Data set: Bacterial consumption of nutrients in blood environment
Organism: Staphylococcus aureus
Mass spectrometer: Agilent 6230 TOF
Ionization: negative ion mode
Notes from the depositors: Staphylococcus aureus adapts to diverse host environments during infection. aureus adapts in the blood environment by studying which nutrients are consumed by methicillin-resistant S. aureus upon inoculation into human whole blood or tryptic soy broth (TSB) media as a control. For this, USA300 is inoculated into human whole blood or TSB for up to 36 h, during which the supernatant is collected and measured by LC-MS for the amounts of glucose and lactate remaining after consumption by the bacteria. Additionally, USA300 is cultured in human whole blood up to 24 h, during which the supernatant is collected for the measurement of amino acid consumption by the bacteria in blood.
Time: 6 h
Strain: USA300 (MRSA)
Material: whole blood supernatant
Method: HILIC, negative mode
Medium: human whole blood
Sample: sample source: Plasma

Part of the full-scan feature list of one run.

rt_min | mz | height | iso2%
14.59 | 460.868 | 6.6e3 | -
14.60 | 1021.577 | 1.3e4 | -
14.60 | 213.020 | 9.2e3 | -
14.64 | 281.008 | 7.0e3 | -
14.67 | 398.898 | 6.3e3 | -
14.69 | 137.001 | 9.2e3 | -
14.69 | 63.987 | 8.0e3 | -
14.70 | 544.838 | 7.0e3 | -
14.74 | 175.966 | 7.9e3 | -
14.74 | 550.840 | 6.4e3 | -
14.75 | 196.950 | 1.0e4 | -
14.77 | 222.949 | 7.4e3 | -
14.77 | 326.911 | 6.8e3 | -
14.79 | 302.910 | 7.6e3 | -
14.79 | 424.896 | 6.0e3 | -
14.80 | 90.135 | 1.8e4 | -
14.80 | 220.959 | 9.7e3 | -
14.80 | 446.890 | 7.6e3 | -
14.82 | 290.936 | 9.1e3 | -
14.84 | 258.922 | 6.5e3 | -
14.85 | 434.872 | 6.3e3 | -
14.85 | 566.823 | 6.1e3 | -
14.87 | 90.128 | 1.7e4 | -
14.87 | 137.002 | 1.0e4 | -
14.87 | 430.867 | 7.3e3 | -
14.87 | 94.011 | 6.0e3 | -
14.89 | 232.921 | 1.8e4 | -
14.89 | 294.948 | 6.9e3 | -
14.89 | 266.936 | 6.3e3 | -
14.90 | 250.961 | 8.3e3 | -
14.90 | 460.871 | 6.2e3 | -
14.90 | 392.891 | 5.9e3 | -
14.92 | 326.908 | 7.7e3 | -
14.94 | 235.033 | 6.7e3 | -
14.94 | 186.973 | 6.6e3 | -
14.95 | 370.895 | 6.2e3 | -
14.97 | 206.965 | 6.5e3 | -
14.97 | 308.926 | 6.3e3 | -
14.99 | 137.005 | 8.7e3 | -
14.99 | 175.967 | 6.8e3 | -
